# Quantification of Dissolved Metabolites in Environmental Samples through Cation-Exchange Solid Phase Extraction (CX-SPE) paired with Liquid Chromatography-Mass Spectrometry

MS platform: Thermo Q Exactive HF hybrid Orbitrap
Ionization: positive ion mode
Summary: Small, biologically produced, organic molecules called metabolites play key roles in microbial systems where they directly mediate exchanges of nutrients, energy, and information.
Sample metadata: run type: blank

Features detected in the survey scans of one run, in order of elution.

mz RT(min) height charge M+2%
286.859 14.16 1.4e4 - -
206.046 14.16 1.4e4 - -
229.118 14.17 1.4e4 - -
422.869 14.19 2.3e4 - -
178.986 14.21 3.6e4 - -
285.229 14.26 1.4e4 - -
276.962 14.27 2.3e4 - -
374.911 14.32 4.9e4 - -
250.025 14.32 3.2e4 - -
364.935 14.32 2.7e4 - -
520.893 14.32 1.4e4 - -
308.939 14.36 1.2e5 - -
286.957 14.36 4.0e4 - -
284.920 14.36 3.6e4 - -
480.035 14.36 2.8e4 - -
524.904 14.36 1.6e4 - -
414.904 14.36 1.5e4 - -
134.071 14.36 1.4e4 - -
470.941 14.37 8.6e4 1 -
366.914 14.37 6.6e4 - -
458.053 14.37 6.1e4 1 -
105.045 14.37 5.6e4 - -
262.939 14.37 4.1e4 - -
309.973 14.37 4.0e4 - -
448.958 14.37 2.5e4 - -
254.980 14.37 2.3e4 - -
492.923 14.37 1.8e4 - -
414.930 14.37 1.8e4 - -
682.028 14.37 1.5e4 - -
136.076 14.37 1.5e4 - -
140.986 14.39 1.0e5 - -
388.896 14.39 4.1e4 - -
326.905 14.39 2.8e4 - -
324.913 14.39 1.8e4 - -
232.998 14.39 1.7e4 - -
352.929 14.39 1.6e4 - -
304.923 14.40 3.8e4 - -
188.128 14.40 1.4e4 - -
164.971 14.42 1.8e4 - -
167.997 14.42 1.5e4 - -
244.933 14.44 1.4e4 - -
103.095 14.49 1.4e4 - -
380.924 14.50 2.3e4 - -
358.942 14.52 2.3e4 - -
154.086 14.55 1.4e4 - -
346.054 14.60 4.2e4 - -
302.905 14.60 3.4e4 - -
368.037 14.60 2.4e4 - -
168.113 14.60 1.5e4 - -
196.941 14.62 9.1e4 - -
134.967 14.62 9.1e4 - -
262.913 14.62 5.1e4 - -
172.922 14.62 2.5e4 - -
268.926 14.65 2.9e4 - -
290.908 14.65 2.4e4 - -
338.872 14.65 2.3e4 - -
298.880 14.67 6.6e4 - -
388.875 14.67 2.0e4 - -
222.879 14.67 1.9e4 - -
254.916 14.67 1.5e4 - -
487.985 14.67 1.4e4 - -
404.844 14.67 1.4e4 - -
466.004 14.68 1.8e4 - -
376.008 14.70 3.9e4 - -
105.074 14.70 1.6e4 - -
276.898 14.72 9.1e4 - -
310.877 14.72 3.9e4 - -
220.887 14.72 3.1e4 - -
418.829 14.72 2.5e4 - -
442.859 14.72 2.4e4 - -
360.867 14.72 1.7e4 - -
135.102 14.72 1.6e4 - -
270.885 14.73 7.1e4 - -
131.118 14.73 1.5e4 - -
180.894 14.78 9.6e4 - -
495.958 14.78 2.8e4 - -
396.847 14.78 2.6e4 - -
205.947 14.78 1.7e4 - -
420.877 14.78 1.7e4 - -
346.844 14.80 4.0e4 - -
304.899 14.80 3.4e4 - -
286.866 14.80 2.1e4 - -
482.797 14.80 1.8e4 - -
498.855 14.80 1.5e4 - -
516.797 14.80 1.4e4 - -
524.769 14.81 6.3e4 - -
184.949 14.81 6.1e4 - -
424.848 14.81 1.9e4 - -
342.900 14.81 1.9e4 - -
127.050 14.81 1.6e4 - -
98.097 14.81 1.4e4 - -
105.045 14.83 5.1e4 - -
207.109 14.84 4.4e4 - -
257.091 14.86 8.0e4 - -
209.154 14.86 1.9e4 - -
179.010 14.88 2.4e4 - -
312.041 14.88 1.8e4 - -
89.060 14.88 1.7e4 - -
229.199 14.88 1.6e4 - -
133.028 14.89 1.2e5 - -
194.085 14.89 8.6e4 - -
372.926 14.89 5.4e4 - -
384.832 14.89 4.4e4 - -
602.914 14.89 3.6e4 - -
487.921 14.89 3.5e4 - -
290.072 14.89 3.5e4 - -
367.971 14.89 2.9e4 - -
727.819 14.89 2.7e4 - -
248.022 14.89 2.6e4 - -
216.079 14.89 2.0e4 - -
638.709 14.89 1.9e4 - -
533.350 14.89 1.9e4 - -
263.887 14.89 1.7e4 - -
492.324 14.89 1.6e4 - -
575.808 14.89 1.5e4 - -
79.042 14.89 1.5e4 - -
473.976 14.91 1.0e5 - -
240.906 14.91 9.2e4 - -
252.977 14.91 8.5e4 - -
217.077 14.91 6.8e4 - -
377.882 14.91 6.4e4 - -
497.831 14.91 6.0e4 - -
492.876 14.91 5.0e4 - -
607.870 14.91 4.1e4 - -
235.951 14.91 2.9e4 - -
737.730 14.91 2.5e4 - -
722.864 14.91 2.3e4 - -
103.956 14.91 1.8e4 - -
700.713 14.91 1.8e4 - -
482.965 14.91 1.7e4 - -
168.113 14.91 1.6e4 - -
764.667 14.91 1.5e4 - -
264.892 14.91 1.4e4 - -
158.913 14.92 5.8e4 - -
742.686 14.92 2.8e4 - -
455.859 14.92 2.4e4 - -
224.100 14.92 1.8e4 - -
353.207 14.92 1.5e4 - -
416.373 14.92 1.4e4 - -
218.975 14.92 1.4e4 - -
355.934 14.92 1.4e4 - -
264.884 14.94 7.6e4 - -
612.825 14.94 4.9e4 - -
617.781 14.94 4.6e4 - -
504.782 14.94 2.7e4 - -
580.764 14.94 2.5e4 - -
216.095 14.94 2.5e4 - -
713.874 14.94 2.3e4 - -
280.859 14.94 2.0e4 - -
134.071 14.94 1.7e4 - -
397.398 14.94 1.6e4 - -
259.928 14.94 1.5e4 - -
141.047 14.94 1.4e4 - -
340.865 14.96 8.8e4 - -
296.045 14.96 7.7e4 - -
398.811 14.96 6.7e4 - -
460.814 14.96 5.8e4 - -
622.736 14.96 5.6e4 - -
252.138 14.96 5.0e4 - -
144.934 14.96 4.7e4 - -
732.774 14.96 3.0e4 - -
451.994 14.96 2.0e4 - -
310.959 14.96 1.7e4 - -
356.022 14.96 1.6e4 - -
502.787 14.97 1.2e5 - -
593.925 14.97 5.9e4 - -
105.045 14.97 5.6e4 - -
104.107 14.97 5.2e4 - -
518.761 14.97 3.3e4 - -
349.118 14.97 2.5e4 - -
591.403 14.97 2.4e4 - -
384.221 14.97 1.9e4 - -
352.259 14.97 1.9e4 - -
257.128 14.97 1.8e4 - -
464.993 14.97 1.5e4 - -
624.731 14.97 1.5e4 - -
489.950 14.97 1.4e4 - -
278.862 14.99 1.1e5 - -
223.977 14.99 3.7e4 - -
540.742 14.99 1.8e4 - -
474.979 14.99 1.7e4 - -
360.855 14.99 1.4e4 - -
406.815 15.01 1.6e4 - -
158.081 15.01 1.5e4 - -
121.966 15.01 1.4e4 - -
475.972 15.02 1.5e4 - -
105.045 15.04 4.6e4 - -
644.718 15.04 2.5e4 - -
546.751 15.04 2.4e4 - -
420.793 15.04 2.1e4 - -
273.147 15.04 1.9e4 - -
615.907 15.04 1.6e4 - -
396.925 15.04 1.6e4 - -
181.170 15.04 1.5e4 - -
526.765 15.04 1.4e4 - -
404.819 15.05 1.2e5 - -
426.801 15.05 4.9e4 - -
300.844 15.05 4.7e4 - -
322.826 15.05 3.4e4 - -
313.144 15.05 2.6e4 - -
